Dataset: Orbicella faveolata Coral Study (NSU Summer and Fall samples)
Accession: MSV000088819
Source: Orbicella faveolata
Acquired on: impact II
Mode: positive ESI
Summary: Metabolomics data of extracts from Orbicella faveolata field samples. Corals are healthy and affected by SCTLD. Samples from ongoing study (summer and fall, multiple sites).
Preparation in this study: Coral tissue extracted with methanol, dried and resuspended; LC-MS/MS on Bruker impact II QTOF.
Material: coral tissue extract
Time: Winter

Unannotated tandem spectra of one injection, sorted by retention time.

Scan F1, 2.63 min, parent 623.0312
> 60 % at m/z 623.0318 / 540.0057.
25–60 % at m/z 477.9906 / 393.9717 / 475.9937 / 558.0173 / 455.9865.
5–25 % at m/z 331.9548 / 413.9782 / 415.9740 / 289.9430 / 351.9592 / 125.9916 / 269.9380 / 353.9549 / 290.9283 / 333.9482 / 457.9844 / 186.9623 / 287.9471 / 291.9395.

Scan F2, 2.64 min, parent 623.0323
> 60 % at m/z 623.0314 / 540.0079 / 393.9703.
25–60 % at m/z 477.9894 / 475.9935 / 331.9541 / 455.9879 / 413.9775 / 558.0175 / 415.9737.
5–25 % at m/z 289.9438 / 351.9598 / 125.9923 / 311.9467 / 290.9271 / 269.9367 / 291.9384 / 395.9667 / 274.9327 / 457.9830 / 353.9553 / 541.0078 / 349.9672 / 373.9643 / 333.9512 / 352.9467 / 287.9481 / 329.9569.

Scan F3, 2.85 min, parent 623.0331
> 60 % at m/z 623.0323 / 540.0071.
25–60 % at m/z 393.9712 / 477.9909 / 475.9938 / 455.9883 / 558.0165 / 413.9786.
5–25 % at m/z 331.9538 / 415.9738 / 289.9425 / 351.9603 / 269.9374 / 290.9278 / 333.9513 / 274.9306 / 541.0085 / 125.9915 / 353.9557 / 287.9460 / 373.9636 / 291.9381 / 391.9727 / 267.9402 / 329.9599 / 311.9489 / 248.9791 / 349.9642.

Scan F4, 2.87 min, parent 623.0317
> 60 % at m/z 623.0324 / 540.0079.
25–60 % at m/z 477.9901 / 393.9708 / 475.9962 / 331.9542 / 455.9883 / 558.0181 / 413.9778 / 415.9730 / 289.9437 / 351.9602.
5–25 % at m/z 125.9917 / 269.9373 / 457.9852 / 291.9388 / 290.9281 / 395.9665 / 329.9579 / 333.9476 / 541.0117 / 373.9664 / 287.9468 / 353.9561 / 274.9321 / 352.9456 / 391.9756 / 311.9490.

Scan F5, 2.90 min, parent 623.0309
> 60 % at m/z 540.0069 / 623.0305.
25–60 % at m/z 477.9891 / 393.9709 / 331.9530 / 475.9937 / 413.9764 / 455.9854 / 415.9727 / 558.0187.
5–25 % at m/z 351.9607 / 289.9425 / 125.9919 / 269.9357 / 290.9265 / 353.9546 / 287.9478 / 329.9570 / 541.0095 / 352.9443 / 291.9397 / 373.9657 / 457.9841 / 292.9230 / 274.9319 / 333.9482 / 395.9654 / 309.9503.

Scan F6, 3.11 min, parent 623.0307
> 60 % at m/z 623.0319 / 540.0056.
25–60 % at m/z 393.9706 / 477.9887 / 475.9930 / 558.0186 / 455.9872.
5–25 % at m/z 331.9542 / 413.9769 / 351.9598 / 415.9737 / 289.9434 / 269.9364 / 125.9909 / 541.0105 / 457.9818 / 373.9677 / 329.9605 / 290.9271 / 353.9567 / 291.9393 / 186.9635 / 395.9683 / 333.9492 / 248.9804 / 274.9297 / 292.9249 / 309.9517.

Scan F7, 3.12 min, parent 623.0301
> 60 % at m/z 623.0316 / 540.0064.
25–60 % at m/z 393.9712 / 477.9899 / 475.9952 / 331.9547 / 558.0150 / 413.9772 / 455.9886 / 415.9727 / 351.9606.
5–25 % at m/z 289.9423 / 269.9369 / 125.9914 / 290.9284 / 541.0117 / 287.9481 / 291.9391 / 373.9643 / 309.9527 / 329.9572 / 311.9474 / 274.9328 / 353.9560 / 349.9657 / 395.9669 / 333.9501 / 457.9819.

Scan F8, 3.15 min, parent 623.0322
> 60 % at m/z 623.0314 / 540.0070 / 477.9902.
25–60 % at m/z 393.9706 / 331.9548 / 475.9940 / 455.9880 / 558.0186 / 413.9767 / 415.9751.
5–25 % at m/z 351.9611 / 289.9440 / 269.9372 / 291.9407 / 541.0103 / 290.9277 / 125.9925 / 333.9495 / 353.9574 / 457.9830 / 274.9326 / 395.9686 / 311.9492 / 287.9495 / 373.9659 / 352.9449 / 349.9672 / 288.9310.

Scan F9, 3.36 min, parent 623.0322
> 60 % at m/z 623.0321 / 540.0067.
25–60 % at m/z 393.9713 / 477.9896 / 455.9889 / 558.0183.
5–25 % at m/z 413.9761 / 475.9943 / 351.9599 / 331.9527 / 415.9725 / 289.9430 / 269.9361 / 290.9263 / 353.9542 / 291.9380 / 287.9487 / 309.9515 / 329.9566 / 125.9911 / 333.9478 / 274.9327 / 311.9455 / 373.9655 / 267.9407 / 247.9326 / 349.9649.

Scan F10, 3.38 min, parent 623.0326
> 60 % at m/z 540.0070 / 623.0325 / 393.9705.
25–60 % at m/z 477.9896 / 475.9947 / 413.9779 / 331.9539 / 558.0168 / 455.9876 / 351.9597 / 415.9738.
5–25 % at m/z 289.9442 / 269.9376 / 333.9485 / 329.9578 / 291.9379 / 125.9911 / 395.9698 / 290.9269 / 353.9573 / 352.9449 / 457.9831 / 311.9477 / 541.0110 / 274.9316 / 349.9648 / 373.9633 / 248.9800.

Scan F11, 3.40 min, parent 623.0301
> 60 % at m/z 623.0322 / 540.0067.
25–60 % at m/z 393.9704 / 477.9895 / 331.9537 / 475.9938 / 413.9772 / 455.9878 / 415.9727 / 558.0164 / 351.9601.
5–25 % at m/z 289.9424 / 290.9268 / 269.9367 / 125.9912 / 333.9505 / 329.9578 / 291.9366 / 373.9642 / 311.9471 / 274.9319 / 541.0100 / 186.9635 / 267.9401 / 395.9662 / 411.9800 / 353.9547 / 457.9833.

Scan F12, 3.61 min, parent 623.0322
> 60 % at m/z 623.0308 / 540.0068.
25–60 % at m/z 393.9708 / 477.9889 / 475.9937 / 455.9882.
5–25 % at m/z 413.9768 / 558.0175 / 331.9537 / 415.9724 / 351.9602 / 289.9427 / 269.9369 / 353.9548 / 541.0129 / 125.9906 / 311.9460 / 291.9384 / 395.9665 / 457.9839 / 349.9644 / 287.9481 / 373.9641 / 274.9328 / 333.9482 / 290.9264 / 309.9516.

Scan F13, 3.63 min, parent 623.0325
> 60 % at m/z 540.0059 / 623.0311 / 393.9701.
25–60 % at m/z 477.9897 / 475.9931 / 455.9879 / 331.9537 / 413.9773 / 558.0162 / 415.9720 / 351.9606.
5–25 % at m/z 289.9433 / 269.9370 / 125.9914 / 457.9834 / 290.9260 / 311.9477 / 291.9381 / 274.9339 / 333.9482 / 353.9549 / 287.9490 / 373.9648 / 541.0089 / 395.9666 / 411.9806 / 309.9499 / 329.9568.

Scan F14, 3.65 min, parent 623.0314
> 60 % at m/z 623.0323 / 540.0067.
25–60 % at m/z 393.9706 / 477.9888 / 475.9947 / 413.9764 / 455.9876 / 558.0173 / 331.9539 / 415.9740 / 289.9434.
5–25 % at m/z 125.9920 / 351.9613 / 290.9294 / 269.9366 / 291.9397 / 333.9489 / 353.9544 / 541.0129 / 373.9662 / 329.9598 / 349.9655 / 186.9636 / 287.9483 / 309.9510 / 311.9463 / 457.9864 / 391.9752.

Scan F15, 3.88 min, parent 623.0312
> 60 % at m/z 623.0322 / 540.0067.
25–60 % at m/z 477.9882 / 393.9711 / 475.9941 / 331.9530 / 558.0165 / 455.9870 / 413.9774.
5–25 % at m/z 415.9729 / 351.9596 / 289.9427 / 269.9366 / 541.0114 / 125.9905 / 311.9488 / 291.9374 / 274.9321 / 290.9280 / 329.9572 / 333.9520 / 373.9662 / 248.9810.

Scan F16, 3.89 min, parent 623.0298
> 60 % at m/z 623.0313 / 540.0068.
25–60 % at m/z 393.9707 / 477.9897 / 475.9951 / 455.9879 / 331.9546 / 413.9771 / 415.9718 / 558.0194.
5–25 % at m/z 351.9593 / 289.9432 / 290.9272 / 125.9912 / 269.9374 / 353.9542 / 291.9391 / 373.9648 / 395.9667 / 186.9633 / 287.9482 / 349.9643 / 329.9597 / 309.9528 / 541.0125 / 311.9468 / 274.9321 / 248.9775.

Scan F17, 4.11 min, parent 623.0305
> 60 % at m/z 623.0306 / 540.0058.
25–60 % at m/z 393.9709 / 477.9890 / 455.9882 / 331.9540.
5–25 % at m/z 415.9727 / 475.9918 / 351.9597 / 558.0168 / 413.9775 / 289.9421 / 291.9393 / 125.9907 / 287.9482 / 333.9503 / 329.9568 / 457.9864 / 311.9459 / 269.9372 / 292.9225 / 373.9650 / 353.9572 / 168.0024 / 395.9656 / 290.9259 / 309.9540 / 229.9213.

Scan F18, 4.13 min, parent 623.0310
> 60 % at m/z 623.0308 / 540.0065.
25–60 % at m/z 477.9909 / 393.9706 / 475.9941 / 455.9882 / 413.9773 / 331.9534 / 558.0189 / 351.9601 / 415.9723 / 289.9445.
5–25 % at m/z 290.9265 / 269.9369 / 541.0091 / 457.9802 / 125.9917 / 329.9591 / 333.9482 / 287.9466 / 291.9400 / 373.9633 / 274.9331 / 353.9556 / 311.9487 / 309.9496 / 395.9645 / 168.0019.

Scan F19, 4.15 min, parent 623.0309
> 60 % at m/z 623.0308 / 540.0073.
25–60 % at m/z 393.9713 / 477.9892 / 475.9945 / 558.0170 / 455.9879.
5–25 % at m/z 331.9524 / 413.9772 / 351.9601 / 289.9420 / 415.9710 / 541.0114 / 269.9370 / 291.9387 / 395.9659 / 352.9444 / 125.9922 / 353.9530 / 457.9824 / 329.9580 / 333.9494 / 290.9279 / 309.9495 / 267.9421.

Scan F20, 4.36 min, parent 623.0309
> 60 % at m/z 623.0314 / 540.0062.
25–60 % at m/z 393.9714 / 477.9883 / 475.9932 / 455.9877 / 558.0173.
5–25 % at m/z 331.9530 / 413.9774 / 415.9732 / 351.9606 / 289.9430 / 125.9915 / 457.9828 / 329.9589 / 269.9377 / 353.9548 / 333.9496 / 290.9287 / 373.9646 / 287.9486 / 311.9479.

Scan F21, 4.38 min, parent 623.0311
> 60 % at m/z 623.0319 / 540.0079.
25–60 % at m/z 477.9902 / 393.9706 / 558.0190 / 475.9958 / 331.9554.
5–25 % at m/z 413.9770 / 455.9868 / 415.9743 / 351.9606 / 269.9365 / 289.9427 / 291.9389 / 333.9483 / 125.9920 / 395.9677 / 290.9281 / 267.9424 / 309.9505 / 274.9327.

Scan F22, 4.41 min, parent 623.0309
> 60 % at m/z 623.0313 / 540.0069.
25–60 % at m/z 477.9894 / 393.9707 / 455.9877 / 475.9944 / 558.0167 / 331.9557 / 413.9768.
5–25 % at m/z 351.9599 / 415.9734 / 289.9410 / 291.9391 / 269.9373 / 287.9470 / 541.0097 / 290.9268 / 329.9582 / 125.9913.

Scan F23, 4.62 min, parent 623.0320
> 60 % at m/z 623.0305 / 540.0077.
25–60 % at m/z 477.9883 / 393.9700 / 455.9869 / 475.9943 / 558.0170 / 331.9532.
5–25 % at m/z 413.9775 / 415.9724 / 289.9434 / 351.9615 / 353.9557 / 269.9378 / 373.9668 / 291.9373 / 290.9289 / 125.9907 / 287.9478 / 333.9508 / 311.9490 / 329.9600.

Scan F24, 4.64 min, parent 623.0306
> 60 % at m/z 623.0315 / 540.0061.
25–60 % at m/z 393.9701 / 477.9887 / 475.9929 / 558.0153.
5–25 % at m/z 455.9869 / 331.9533 / 415.9713 / 413.9773 / 351.9571 / 125.9913 / 289.9437 / 353.9550 / 290.9288 / 291.9393 / 269.9367 / 395.9655 / 287.9467 / 267.9388.

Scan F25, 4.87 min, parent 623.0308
> 60 % at m/z 623.0306 / 540.0068.
25–60 % at m/z 477.9893 / 393.9708 / 475.9944.
5–25 % at m/z 558.0173 / 413.9759 / 455.9878 / 331.9548 / 289.9436 / 415.9713 / 351.9601 / 541.0116 / 291.9407 / 269.9360 / 457.9823 / 373.9649 / 290.9263 / 311.9488.

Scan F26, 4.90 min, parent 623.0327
> 60 % at m/z 623.0300 / 540.0061.
25–60 % at m/z 477.9888 / 393.9717 / 475.9928 / 455.9870 / 558.0176.
5–25 % at m/z 413.9770 / 331.9523 / 415.9716 / 351.9597 / 289.9412 / 291.9380 / 457.9806 / 269.9366 / 125.9914 / 274.9328 / 353.9565 / 267.9411 / 186.9612.

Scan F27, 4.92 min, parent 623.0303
> 60 % at m/z 623.0303 / 540.0059.
25–60 % at m/z 477.9884 / 393.9705 / 455.9871 / 475.9948 / 331.9542 / 558.0157.
5–25 % at m/z 413.9753 / 351.9603 / 415.9720 / 289.9432 / 269.9387 / 290.9264 / 373.9639 / 125.9917.

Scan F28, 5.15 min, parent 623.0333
> 60 % at m/z 623.0301 / 540.0071.
25–60 % at m/z 393.9712 / 477.9908 / 558.0151 / 455.9869 / 475.9949 / 331.9535 / 413.9786.
5–25 % at m/z 289.9449 / 415.9715 / 351.9599 / 291.9381 / 269.9397 / 333.9495 / 125.9907 / 290.9273 / 309.9517 / 287.9482.

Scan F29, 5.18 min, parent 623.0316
> 60 % at m/z 623.0321 / 540.0074.
25–60 % at m/z 393.9710 / 477.9885 / 558.0172 / 475.9933.
5–25 % at m/z 455.9888 / 413.9753 / 415.9735 / 331.9537 / 351.9595 / 290.9269 / 289.9446 / 329.9588 / 125.9908 / 287.9481 / 333.9484.

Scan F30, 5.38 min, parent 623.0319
> 60 % at m/z 623.0317 / 540.0059.
25–60 % at m/z 393.9708 / 477.9892 / 475.9954 / 455.9885.
5–25 % at m/z 415.9734 / 351.9609 / 289.9427 / 558.0166 / 331.9536 / 269.9367 / 413.9782 / 291.9364 / 290.9250 / 125.9911.

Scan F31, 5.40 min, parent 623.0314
> 60 % at m/z 623.0317 / 540.0071.
25–60 % at m/z 477.9887 / 393.9713 / 455.9878 / 558.0175 / 413.9742 / 475.9937 / 331.9529.
5–25 % at m/z 351.9601 / 289.9442 / 415.9718 / 269.9372 / 125.9922 / 287.9486 / 291.9375.

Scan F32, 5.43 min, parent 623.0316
> 60 % at m/z 623.0322 / 540.0062.
25–60 % at m/z 393.9694 / 477.9894 / 475.9941 / 413.9770 / 331.9529 / 455.9871 / 415.9720 / 558.0176.
5–25 % at m/z 351.9597 / 289.9425 / 287.9481 / 125.9913 / 269.9374 / 290.9261 / 333.9464 / 291.9393.

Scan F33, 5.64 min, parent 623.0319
> 60 % at m/z 623.0315 / 540.0065.
25–60 % at m/z 393.9702 / 477.9904.
5–25 % at m/z 558.0182 / 455.9884 / 413.9754 / 475.9940 / 331.9531 / 351.9616 / 415.9737 / 289.9435 / 290.9294 / 291.9393 / 125.9915.

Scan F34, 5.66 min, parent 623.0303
> 60 % at m/z 623.0317 / 540.0082.
25–60 % at m/z 393.9723 / 477.9898 / 475.9915 / 558.0177 / 455.9897 / 413.9788.
5–25 % at m/z 331.9541 / 415.9730 / 289.9423 / 351.9605 / 290.9270 / 269.9366 / 125.9918 / 329.9588 / 287.9456.

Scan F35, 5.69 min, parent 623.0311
> 60 % at m/z 623.0323 / 540.0076.
25–60 % at m/z 477.9900 / 393.9724 / 558.0210 / 475.9944.
5–25 % at m/z 331.9534 / 415.9739 / 455.9876 / 413.9755 / 289.9432 / 351.9628 / 291.9384 / 353.9552 / 457.9850 / 269.9357 / 287.9468.

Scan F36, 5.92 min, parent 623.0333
> 60 % at m/z 623.0306 / 540.0064.
25–60 % at m/z 477.9883 / 393.9705 / 558.0200 / 331.9528 / 455.9887 / 415.9727.
5–25 % at m/z 413.9769 / 475.9945 / 289.9441 / 351.9585 / 291.9392 / 329.9595.

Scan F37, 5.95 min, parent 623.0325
> 60 % at m/z 623.0317 / 540.0063.
25–60 % at m/z 477.9899 / 393.9693 / 475.9939 / 455.9889.
5–25 % at m/z 413.9774 / 351.9592 / 331.9536 / 558.0157 / 415.9745 / 289.9422 / 290.9264 / 269.9366 / 287.9462 / 309.9510 / 291.9378.

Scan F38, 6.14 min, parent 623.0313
> 60 % at m/z 623.0311 / 540.0060.
25–60 % at m/z 477.9903 / 393.9698 / 558.0170 / 475.9942 / 455.9900.
5–25 % at m/z 331.9542 / 351.9623 / 413.9781 / 415.9722 / 289.9422 / 290.9262 / 125.9907 / 287.9471.

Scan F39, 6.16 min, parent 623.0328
> 60 % at m/z 623.0317 / 540.0066.
25–60 % at m/z 477.9891 / 393.9719 / 475.9935 / 455.9874 / 558.0165.
5–25 % at m/z 415.9719 / 331.9543 / 413.9782 / 289.9419 / 351.9597 / 125.9917.

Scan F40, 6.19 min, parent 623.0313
> 60 % at m/z 623.0298 / 540.0070.
25–60 % at m/z 477.9881 / 393.9715 / 475.9931 / 455.9880 / 331.9541.
5–25 % at m/z 558.0158 / 415.9714 / 413.9783 / 351.9605 / 289.9439 / 311.9475 / 269.9367.

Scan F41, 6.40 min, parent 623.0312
> 60 % at m/z 623.0311 / 540.0072.
25–60 % at m/z 477.9871 / 393.9711 / 455.9879 / 331.9535.
5–25 % at m/z 475.9939 / 558.0172 / 415.9747 / 351.9604 / 413.9751 / 289.9422 / 269.9360 / 287.9482 / 353.9550 / 125.9923.

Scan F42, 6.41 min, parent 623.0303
> 60 % at m/z 623.0320 / 540.0065.
25–60 % at m/z 393.9724 / 477.9897 / 475.9945 / 455.9863 / 558.0175 / 413.9770.
5–25 % at m/z 331.9541 / 415.9739 / 289.9424 / 351.9602 / 290.9265 / 541.0072 / 125.9922.

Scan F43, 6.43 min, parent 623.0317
> 60 % at m/z 623.0308 / 540.0071.
25–60 % at m/z 455.9875 / 477.9904 / 475.9938 / 393.9697 / 558.0159 / 331.9545 / 413.9777 / 351.9596.
5–25 % at m/z 415.9727 / 289.9428 / 291.9384 / 125.9913 / 290.9282.

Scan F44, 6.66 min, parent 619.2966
> 60 % at m/z 187.1077 / 619.2944.
25–60 % at m/z 110.0715.
5–25 % at m/z 215.1031 / 72.0808 / 142.0859 / 127.0864 / 188.1105 / 540.0072 / 209.1021 / 606.7900 / 181.1094 / 379.2107 / 272.1243.

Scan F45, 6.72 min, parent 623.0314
> 60 % at m/z 623.0305 / 540.0047.
25–60 % at m/z 477.9889 / 393.9703 / 475.9931 / 413.9759 / 558.0167 / 455.9885 / 331.9534.
5–25 % at m/z 351.9586 / 289.9421 / 269.9367 / 415.9715 / 290.9284 / 541.0043 / 125.9913.

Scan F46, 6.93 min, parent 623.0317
> 60 % at m/z 623.0303 / 540.0051.
25–60 % at m/z 393.9692 / 477.9902 / 558.0167 / 455.9854.
5–25 % at m/z 331.9527 / 415.9769 / 475.9954 / 413.9773 / 289.9434 / 351.9593 / 125.9911 / 187.1074.

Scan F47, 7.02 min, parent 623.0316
> 60 % at m/z 623.0298 / 540.0068.
25–60 % at m/z 393.9708 / 477.9900 / 475.9930 / 558.0184 / 413.9755.
5–25 % at m/z 455.9873 / 331.9528 / 289.9442 / 415.9723 / 351.9587 / 269.9355.

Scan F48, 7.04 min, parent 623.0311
> 60 % at m/z 623.0301 / 540.0051.
25–60 % at m/z 477.9881 / 393.9694 / 558.0136 / 455.9864 / 331.9535.
5–25 % at m/z 475.9945 / 413.9753 / 351.9578 / 415.9746 / 289.9420 / 329.9581.

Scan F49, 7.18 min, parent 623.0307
> 60 % at m/z 623.0314 / 540.0071.
25–60 % at m/z 393.9713 / 477.9901 / 475.9938 / 455.9886 / 558.0164 / 413.9792.
5–25 % at m/z 331.9542 / 289.9443 / 415.9738 / 351.9616.

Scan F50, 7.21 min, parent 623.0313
> 60 % at m/z 623.0308 / 540.0054.
25–60 % at m/z 477.9891 / 393.9699 / 558.0170 / 413.9777 / 475.9923.
5–25 % at m/z 331.9545 / 455.9879 / 415.9727 / 351.9612 / 289.9436.

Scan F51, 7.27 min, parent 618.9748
> 60 % at m/z 618.9764.
25–60 % at m/z 72.0811 / 187.1069 / 110.0719 / 86.0965.
